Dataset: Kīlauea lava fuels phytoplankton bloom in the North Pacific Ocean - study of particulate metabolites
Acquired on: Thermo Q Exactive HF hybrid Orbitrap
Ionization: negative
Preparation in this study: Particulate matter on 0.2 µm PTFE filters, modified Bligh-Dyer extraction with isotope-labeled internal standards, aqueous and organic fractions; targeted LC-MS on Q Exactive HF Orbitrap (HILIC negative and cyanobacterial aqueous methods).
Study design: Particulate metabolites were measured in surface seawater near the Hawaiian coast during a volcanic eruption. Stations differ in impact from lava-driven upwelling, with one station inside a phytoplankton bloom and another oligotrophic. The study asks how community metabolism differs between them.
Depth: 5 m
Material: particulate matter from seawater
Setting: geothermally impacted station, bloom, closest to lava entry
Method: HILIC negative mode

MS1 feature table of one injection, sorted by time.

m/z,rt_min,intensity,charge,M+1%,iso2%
73.028,5.03,2.4e5,-,-,-
232.925,5.03,2.3e5,-,-,-
357.062,5.03,2.0e5,-,-,-
411.090,5.03,1.5e5,-,-,-
148.112,5.03,4.3e4,-,-,-
60.869,5.05,3.0e5,-,-,-
155.946,5.05,1.3e5,-,-,-
435.805,5.05,9.1e4,-,-,-
325.185,5.05,8.8e4,-,-,-
132.867,5.08,1.4e5,-,-,-
311.169,5.08,9.1e4,-,-,-
227.741,5.09,1.2e5,-,-,-
366.036,5.09,8.9e4,-,-,-
340.908,5.09,8.6e4,-,-,-
130.930,5.09,8.4e4,-,-,-
112.998,5.09,6.1e4,-,-,-
107.035,5.11,2.7e5,-,-,-
60.947,5.11,1.8e5,-,-,-
61.036,5.11,1.5e5,-,-,-
310.903,5.11,9.3e4,-,-,-
250.145,5.12,7.7e4,-,-,-
193.066,5.12,7.2e4,-,-,-
238.109,5.12,6.8e4,-,-,-
224.803,5.14,3.2e5,-,-,-
60.957,5.14,1.9e5,-,-,-
440.806,5.14,1.2e5,-,-,-
109.040,5.14,9.9e4,-,-,-
61.002,5.15,3.4e5,-,-,-
217.836,5.15,2.7e5,-,-,-
318.738,5.15,2.1e5,-,-,-
438.808,5.15,1.9e5,-,-,-
226.801,5.15,1.6e5,-,-,-
61.006,5.15,1.2e5,-,-,-
61.004,5.15,1.1e5,-,-,-
138.019,5.15,1.1e5,-,-,-
304.771,5.17,1.5e5,-,-,-
306.769,5.17,1.1e5,-,-,-
268.071,5.19,1.1e5,-,-,-
207.865,5.19,5.8e4,-,-,-
214.080,5.20,3.0e5,-,-,-
